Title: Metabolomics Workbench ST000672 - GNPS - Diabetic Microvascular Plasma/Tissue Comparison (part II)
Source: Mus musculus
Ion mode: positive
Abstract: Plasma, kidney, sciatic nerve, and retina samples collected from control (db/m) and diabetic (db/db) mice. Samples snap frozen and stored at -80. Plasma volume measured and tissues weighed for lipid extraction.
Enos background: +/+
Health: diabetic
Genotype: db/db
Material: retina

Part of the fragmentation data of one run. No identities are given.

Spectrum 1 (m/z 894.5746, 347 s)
[894.5732, 100]; [836.5237, 41]; [695.5046, 40]; [834.4963, 6]; [184.0725, 4]; [747.4718, 3]; [651.5294, 3]; [854.5807, 3]; [807.5610, 2]; [807.5874, 2]; [854.5518, 1]; [385.2756, 1]; [652.5467, 1]; [835.4599, 1]; [651.5539, 1]; [711.4901, 1]; [463.2149, 1]; [836.6159, 1]

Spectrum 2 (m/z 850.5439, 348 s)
[651.5320, 100]; [695.4996, 54]; [763.4577, 25]; [184.0724, 7]; [792.5441, 7]; [343.1979, 5]; [479.1853, 3]; [709.5156, 2]

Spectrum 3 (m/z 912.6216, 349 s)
[854.5656, 100]; [727.5631, 72]; [184.0726, 8]; [813.5381, 4]; [628.5339, 3]

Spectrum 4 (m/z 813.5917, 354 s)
[628.5378, 100]; [672.5067, 15]; [627.5358, 13]; [341.3060, 7]; [342.3091, 6]

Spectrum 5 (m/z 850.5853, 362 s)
[850.5773, 100]; [665.5491, 48]; [651.5347, 12]; [184.0736, 6]; [763.4575, 6]; [832.5835, 3]; [790.5278, 1]; [792.5516, 1]

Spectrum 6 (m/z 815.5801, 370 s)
[806.5682, 100]; [807.5714, 94]; [674.5214, 54]; [630.5522, 21]; [184.0733, 18]; [673.5172, 4]; [629.5486, 2]; [808.5738, 2]

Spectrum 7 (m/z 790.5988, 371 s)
[649.5175, 100]; [732.5533, 12]; [605.5491, 4]; [184.0731, 2]

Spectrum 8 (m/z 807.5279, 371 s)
[184.0730, 100]; [185.0752, 35]; [804.9955, 23]; [125.0003, 11]; [184.9625, 5]; [184.8572, 5]; [86.0980, 4]; [496.3388, 3]; [497.3430, 3]; [624.5057, 3]; [166.0626, 2]; [551.3320, 2]

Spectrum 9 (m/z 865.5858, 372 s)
[807.5716, 100]; [724.5369, 44]; [806.5647, 10]; [184.0733, 9]; [680.5660, 6]; [764.5209, 4]; [723.5330, 3]; [623.5031, 3]

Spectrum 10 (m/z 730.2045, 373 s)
[184.0722, 100]; [185.0753, 13]; [712.5999, 2]; [125.0012, 2]; [712.5637, 2]

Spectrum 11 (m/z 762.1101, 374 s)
[184.0715, 100]; [577.5187, 21]; [185.0770, 16]; [186.0789, 13]; [624.4991, 6]; [734.5665, 4]; [623.4926, 4]; [577.5406, 4]; [124.9970, 4]; [61.0918, 3]; [184.0957, 2]

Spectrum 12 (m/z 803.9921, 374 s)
[783.5688, 100]; [623.5029, 74]; [184.0722, 54]; [782.5571, 34]; [782.5824, 27]; [784.5765, 23]; [662.5192, 19]; [745.4653, 17]; [621.4814, 12]; [784.5532, 10]; [367.1908, 10]; [413.2623, 7]; [185.0750, 6]; [760.4261, 6]; [354.2719, 5]; [758.5645, 5]; [368.1976, 5]; [125.0049, 5]

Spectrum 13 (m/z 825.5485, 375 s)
[825.5473, 100]; [640.5693, 16]; [550.3220, 14]; [625.5102, 12]; [766.5161, 10]; [478.3206, 10]; [766.5411, 8]; [652.5352, 8]; [184.0723, 7]; [623.5095, 5]; [809.5654, 3]; [185.0763, 3]; [765.5396, 3]; [683.5593, 2]; [159.1223, 2]; [624.4963, 2]; [551.4905, 2]; [822.9527, 2]

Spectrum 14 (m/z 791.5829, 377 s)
[650.5206, 100]; [606.5529, 22]; [649.5183, 12]; [733.5561, 4]; [605.5495, 3]

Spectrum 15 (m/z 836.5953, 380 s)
[651.5343, 100]; [695.5023, 13]; [184.0730, 6]; [185.0768, 2]; [186.0770, 2]

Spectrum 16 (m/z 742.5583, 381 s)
[601.5093, 100]; [600.5057, 17]; [599.5015, 11]; [314.2768, 6]; [313.2739, 5]; [627.5287, 4]; [315.2802, 3]

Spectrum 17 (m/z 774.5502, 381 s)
[774.5400, 100]; [633.5241, 35]; [387.2903, 10]; [740.5179, 5]; [758.5757, 5]; [741.5246, 5]; [385.2798, 5]; [388.2563, 4]; [650.5255, 3]; [184.0731, 3]; [600.5016, 2]; [758.5406, 2]; [649.5076, 2]; [361.2674, 1]; [756.5426, 1]; [772.5364, 1]; [389.3090, 1]; [390.2785, 1]

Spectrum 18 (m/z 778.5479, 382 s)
[637.5193, 100]; [720.5546, 61]; [184.0732, 57]; [623.5024, 52]; [579.5385, 26]; [735.4272, 10]; [732.5593, 8]; [343.1936, 4]; [593.5391, 4]; [758.5645, 4]; [593.5735, 4]; [743.6149, 3]; [776.0770, 2]; [691.5363, 2]; [733.5797, 2]

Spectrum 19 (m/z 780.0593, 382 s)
[759.5719, 100]; [758.5739, 72]; [184.0749, 57]; [721.4792, 54]; [760.5813, 39]; [597.4865, 29]; [721.5565, 26]; [185.0758, 12]; [638.5311, 11]; [624.5043, 9]; [780.0527, 9]; [639.5309, 8]; [638.5098, 8]; [760.5510, 8]; [732.5255, 5]; [733.5834, 5]; [146.9879, 4]; [732.5765, 3]

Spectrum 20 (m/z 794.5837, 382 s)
[653.5343, 100]; [651.5236, 34]; [605.5480, 27]; [652.5288, 20]; [184.0730, 7]; [649.5200, 7]; [625.5112, 6]; [650.5192, 5]; [758.5512, 5]; [781.5527, 4]; [777.4755, 3]; [782.5637, 3]; [780.5443, 3]; [790.5331, 2]; [777.5617, 2]; [699.2719, 2]

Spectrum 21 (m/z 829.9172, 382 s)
[808.5730, 100]; [809.5829, 98]; [646.4875, 67]; [770.4855, 57]; [184.0743, 43]; [742.5153, 41]; [601.5103, 28]; [770.4511, 25]; [810.5876, 23]; [742.5395, 14]; [600.5296, 13]; [783.5724, 12]; [624.5091, 12]; [786.4564, 11]; [741.5234, 11]; [647.5001, 10]; [810.6234, 9]; [806.5671, 8]

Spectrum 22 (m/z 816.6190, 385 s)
[675.5336, 100]; [758.5690, 51]; [184.0729, 7]; [631.5623, 4]; [389.3050, 2]

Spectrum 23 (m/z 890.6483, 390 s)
[832.5856, 100]; [890.6422, 34]; [872.6465, 14]; [705.5806, 12]; [548.5411, 11]; [184.0734, 8]; [792.6798, 3]; [264.2697, 3]; [830.5150, 2]; [759.5729, 2]

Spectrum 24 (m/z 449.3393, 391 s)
[449.3406, 100]; [59.0638, 59]; [350.3357, 6]; [414.2986, 5]

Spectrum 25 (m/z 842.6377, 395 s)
[784.5840, 100]; [701.5495, 34]; [184.0730, 10]; [657.5731, 8]

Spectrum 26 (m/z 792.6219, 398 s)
[651.5316, 100]; [734.5665, 54]; [184.0731, 25]

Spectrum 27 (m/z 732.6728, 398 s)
[184.0731, 100]; [185.0762, 24]; [714.5959, 7]; [124.9999, 5]; [730.2737, 3]

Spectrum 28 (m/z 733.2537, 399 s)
[184.0732, 100]; [185.0763, 22]; [186.0775, 7]; [124.9987, 3]; [715.5972, 3]

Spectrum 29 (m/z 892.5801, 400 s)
[892.5876, 100]; [751.5665, 71]; [834.6013, 53]; [832.5280, 7]; [734.5699, 6]; [184.0726, 5]; [707.5916, 3]; [761.5920, 2]; [568.5696, 2]

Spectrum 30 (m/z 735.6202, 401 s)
[184.0728, 100]; [185.0750, 40]; [733.2264, 17]; [125.0000, 11]; [184.8574, 6]; [184.9625, 5]; [497.3416, 5]; [86.0980, 5]; [479.3318, 4]; [496.3395, 3]; [552.5062, 3]; [166.0630, 2]; [478.3295, 2]

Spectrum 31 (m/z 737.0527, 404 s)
[184.0731, 100]; [185.0761, 31]; [186.0775, 14]; [124.9999, 5]; [734.2271, 3]; [86.0971, 2]

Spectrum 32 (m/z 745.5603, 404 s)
[734.5679, 100]; [184.0731, 76]; [604.5372, 56]; [697.4788, 15]; [573.4769, 9]; [185.0743, 8]; [478.3277, 6]; [737.5657, 5]; [603.5244, 5]; [551.4969, 5]; [735.5846, 4]; [146.9826, 4]; [125.0002, 3]; [736.5724, 3]; [738.5737, 2]; [630.5522, 2]

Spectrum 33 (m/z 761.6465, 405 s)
[184.0721, 100]; [185.0743, 39]; [759.1571, 20]; [124.9995, 12]; [184.9610, 6]; [184.8567, 5]; [86.0977, 5]; [497.3403, 4]; [496.3372, 3]; [578.5206, 3]; [166.0620, 3]; [505.3465, 2]; [523.3567, 2]

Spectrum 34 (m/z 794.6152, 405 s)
[653.5383, 100]; [652.5354, 16]; [651.5317, 8]; [184.0726, 3]

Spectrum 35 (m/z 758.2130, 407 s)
[184.0737, 100]; [756.5490, 6]; [734.5632, 6]; [185.0758, 5]; [740.6198, 3]; [735.5710, 2]

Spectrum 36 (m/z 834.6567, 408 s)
[184.0726, 100]; [831.9359, 27]; [125.0000, 12]; [524.3691, 8]; [184.8578, 7]; [185.1678, 6]; [185.0647, 5]; [184.9633, 5]; [86.0978, 5]; [550.3266, 4]; [651.5314, 3]; [506.3568, 3]; [166.0624, 2]

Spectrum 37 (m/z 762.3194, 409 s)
[184.0730, 100]; [185.0759, 37]; [186.0772, 14]; [760.1524, 6]; [124.9997, 4]

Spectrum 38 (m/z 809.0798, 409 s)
[782.5706, 100]; [760.5856, 97]; [184.0733, 86]; [761.5913, 77]; [783.5632, 62]; [809.0765, 39]; [723.4902, 19]; [797.5052, 18]; [783.5962, 14]; [674.5260, 12]; [673.5259, 11]; [600.4970, 10]; [651.5222, 9]; [599.4977, 9]; [724.4897, 7]; [185.0778, 7]; [798.4995, 6]; [792.5477, 5]

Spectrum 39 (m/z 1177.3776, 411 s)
[760.5797, 100]; [834.5894, 27]; [834.6169, 18]; [1177.3674, 12]; [184.0764, 7]; [761.5853, 5]; [761.6195, 3]; [735.5839, 3]; [653.5590, 3]

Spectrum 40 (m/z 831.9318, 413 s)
[810.5974, 100]; [811.6055, 94]; [786.5986, 48]; [184.0724, 46]; [788.4702, 24]; [812.6235, 20]; [367.1933, 18]; [748.5704, 12]; [603.5212, 12]; [368.1921, 11]; [744.5377, 8]; [603.5444, 6]; [504.1941, 5]; [460.2086, 5]; [812.5874, 3]; [760.5402, 3]; [788.4483, 3]

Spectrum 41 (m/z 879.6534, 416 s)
[792.5513, 100]; [651.5311, 98]; [879.6530, 40]; [184.0736, 19]; [835.5986, 4]; [834.5918, 2]; [652.5316, 2]; [185.0764, 2]

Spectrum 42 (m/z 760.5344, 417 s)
[184.0728, 100]; [758.1567, 14]; [124.9998, 9]; [496.3384, 4]; [86.0980, 3]; [577.5164, 2]; [504.3441, 2]; [184.9616, 2]

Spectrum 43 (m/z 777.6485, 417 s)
[777.6392, 100]; [636.5419, 73]; [414.3066, 60]; [184.0736, 59]; [386.2769, 43]; [413.3051, 39]; [385.2734, 31]; [364.2617, 23]; [392.2907, 21]; [393.2954, 17]; [365.2644, 17]; [759.5501, 8]; [768.5472, 7]; [627.5314, 6]; [635.5390, 6]; [537.3143, 6]; [769.5602, 5]; [628.5314, 3]

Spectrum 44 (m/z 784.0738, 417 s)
[184.0740, 100]; [756.5363, 19]; [757.5489, 19]; [735.5662, 17]; [724.4932, 15]; [600.4995, 15]; [578.5264, 12]; [760.5755, 11]; [627.5293, 9]; [185.0753, 9]; [600.4653, 8]; [761.6004, 8]; [600.5362, 8]; [478.3278, 7]; [146.9841, 6]; [628.5457, 5]; [763.4762, 3]; [734.5608, 3]

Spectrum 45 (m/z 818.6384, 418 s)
[677.5490, 100]; [760.5836, 46]; [184.0731, 9]; [633.5798, 4]

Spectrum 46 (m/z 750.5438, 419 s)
[750.5518, 100]; [359.2574, 12]; [609.5209, 12]; [392.2918, 9]; [184.0729, 6]; [361.2735, 5]; [390.2760, 5]; [387.2877, 3]; [185.0761, 1]; [482.2691, 1]; [364.2619, 1]; [732.5262, 1]; [305.2835, 1]; [294.3150, 1]; [186.0774, 1]; [307.3018, 1]

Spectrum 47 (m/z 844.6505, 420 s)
[786.5986, 100]; [844.6378, 40]; [184.0730, 12]; [659.5934, 9]; [703.5650, 7]; [761.5883, 3]

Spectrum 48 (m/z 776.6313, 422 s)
[385.2728, 100]; [392.2919, 65]; [635.5379, 38]; [508.2800, 10]; [758.5444, 6]; [307.2986, 6]; [294.3148, 5]; [718.5698, 4]; [184.0725, 3]; [466.3296, 2]; [774.0795, 2]

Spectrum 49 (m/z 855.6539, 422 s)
[768.5524, 100]; [627.5302, 100]; [184.0720, 17]; [341.3050, 9]; [810.6229, 4]; [796.4888, 4]; [628.5281, 3]

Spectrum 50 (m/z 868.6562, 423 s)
[810.5979, 100]; [868.6495, 25]; [184.0731, 11]; [683.5933, 4]

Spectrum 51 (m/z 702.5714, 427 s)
[339.2896, 100]; [313.2740, 68]; [561.5240, 50]; [364.2615, 48]; [390.2763, 41]; [684.5281, 7]; [462.2975, 6]; [279.2677, 4]; [436.2811, 4]; [266.2832, 4]; [292.3006, 2]

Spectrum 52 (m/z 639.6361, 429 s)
[639.6384, 100]; [88.1134, 38]; [534.5286, 15]; [552.5334, 9]; [264.2726, 5]; [516.5147, 2]; [534.4946, 2]; [282.2857, 2]; [545.5114, 1]; [552.5629, 1]

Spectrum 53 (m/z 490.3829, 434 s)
[100.1126, 100]; [473.3972, 98]; [207.0983, 67]; [165.0893, 21]; [83.0872, 16]; [473.4250, 14]; [431.3866, 11]; [195.0986, 5]; [55.0555, 3]

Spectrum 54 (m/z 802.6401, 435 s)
[744.5857, 100]; [184.0722, 17]; [385.2727, 11]; [418.3079, 6]; [661.5504, 5]; [759.5165, 3]

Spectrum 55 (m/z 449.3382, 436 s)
[449.3362, 100]; [59.0645, 56]; [368.3265, 12]; [350.3421, 5]

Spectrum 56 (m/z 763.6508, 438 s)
[184.0725, 100]; [185.0752, 37]; [761.1644, 11]; [124.9994, 7]; [525.3689, 2]; [86.0977, 2]

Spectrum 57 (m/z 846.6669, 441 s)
[788.6143, 100]; [846.6595, 37]; [763.6026, 13]; [184.0731, 13]; [661.6127, 8]

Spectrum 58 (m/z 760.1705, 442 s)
[184.0731, 100]; [124.9995, 2]

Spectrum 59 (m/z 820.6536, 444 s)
[762.5988, 100]; [679.5639, 75]; [184.0730, 15]

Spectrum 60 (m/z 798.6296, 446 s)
[657.5696, 100]; [789.6124, 20]; [790.6175, 18]; [656.5655, 15]; [788.6140, 9]; [655.5635, 9]; [791.6237, 6]; [184.0732, 5]

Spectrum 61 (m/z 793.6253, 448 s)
[793.6255, 100]; [652.5349, 77]; [184.0726, 7]; [651.5316, 6]; [186.0777, 4]; [185.0756, 3]; [735.5670, 3]

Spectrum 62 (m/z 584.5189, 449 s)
[549.4882, 100]; [313.2734, 74]; [311.2583, 43]; [584.5262, 38]; [567.4937, 5]

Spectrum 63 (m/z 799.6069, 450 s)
[788.6141, 100]; [799.5991, 41]; [184.0733, 16]; [751.5234, 14]; [627.5297, 9]; [789.6173, 9]; [658.5752, 7]; [504.3432, 3]; [605.5496, 2]

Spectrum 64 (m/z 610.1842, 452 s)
[610.1824, 100]; [355.0701, 66]; [281.0513, 15]; [266.9990, 14]; [221.0844, 13]; [400.9841, 8]; [415.0374, 6]; [577.1270, 3]; [575.5002, 3]; [489.0588, 3]; [147.0654, 3]; [326.9656, 3]; [371.1012, 2]; [73.0481, 2]; [313.2737, 2]; [337.2748, 2]

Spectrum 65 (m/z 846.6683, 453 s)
[788.6132, 100]; [846.6648, 20]; [184.0734, 11]; [661.6109, 4]

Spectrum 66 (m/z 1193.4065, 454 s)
[810.5966, 100]; [1193.4039, 88]; [788.6108, 82]; [811.5933, 8]; [184.0721, 6]; [627.5292, 4]; [762.5941, 4]; [785.5922, 3]; [789.6058, 3]; [751.5139, 3]

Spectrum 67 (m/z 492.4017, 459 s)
[102.1282, 100]; [492.4011, 51]; [475.3012, 22]; [419.2381, 16]; [363.1697, 12]; [307.1111, 10]; [391.2841, 7]; [100.1133, 4]; [149.0247, 3]; [101.1180, 2]; [60.0833, 2]

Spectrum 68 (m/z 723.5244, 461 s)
[663.4525, 100]; [607.3869, 26]; [495.2673, 15]; [551.3278, 13]; [59.0635, 4]; [664.4615, 3]; [582.5359, 3]

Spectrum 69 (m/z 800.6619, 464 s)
[782.6490, 100]; [659.5856, 89]; [741.4830, 65]; [184.0730, 64]; [602.5863, 35]; [789.6174, 35]; [620.5930, 29]; [788.6218, 25]; [264.2696, 16]; [392.2885, 15]; [790.6132, 15]; [391.2813, 11]; [658.5860, 9]; [590.5912, 9]; [393.2915, 8]; [185.0764, 8]; [790.6452, 8]; [757.5010, 7]

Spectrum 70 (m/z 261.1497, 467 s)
[98.9764, 100]; [99.9819, 28]; [160.0365, 19]; [159.0339, 15]; [158.9983, 13]; [140.0030, 11]; [159.9980, 10]; [201.0929, 9]; [141.0035, 7]; [141.0384, 6]; [244.1565, 5]; [219.1313, 4]

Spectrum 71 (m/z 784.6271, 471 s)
[766.6541, 100]; [725.5078, 52]; [604.6013, 44]; [601.5148, 32]; [264.2682, 24]; [579.5335, 13]; [586.5907, 12]; [643.5906, 11]; [146.9827, 6]; [184.0731, 6]; [622.6148, 5]

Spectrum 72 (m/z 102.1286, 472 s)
[102.1291, 100]; [60.0481, 59]; [60.0843, 37]; [58.0692, 3]; [57.0730, 2]; [74.0979, 2]

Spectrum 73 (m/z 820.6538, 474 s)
[762.5986, 100]; [184.0739, 17]; [679.5635, 3]; [761.6210, 3]

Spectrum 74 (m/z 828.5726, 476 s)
[769.4819, 100]; [645.4869, 77]; [666.6391, 40]; [785.5460, 33]; [687.5701, 21]; [184.0757, 16]; [768.5206, 15]; [810.6830, 14]; [769.5265, 10]; [768.5701, 10]; [768.6014, 10]; [665.5857, 9]; [648.6310, 9]; [623.5025, 7]; [264.2722, 7]; [770.5986, 7]; [770.6227, 7]; [825.9257, 6]
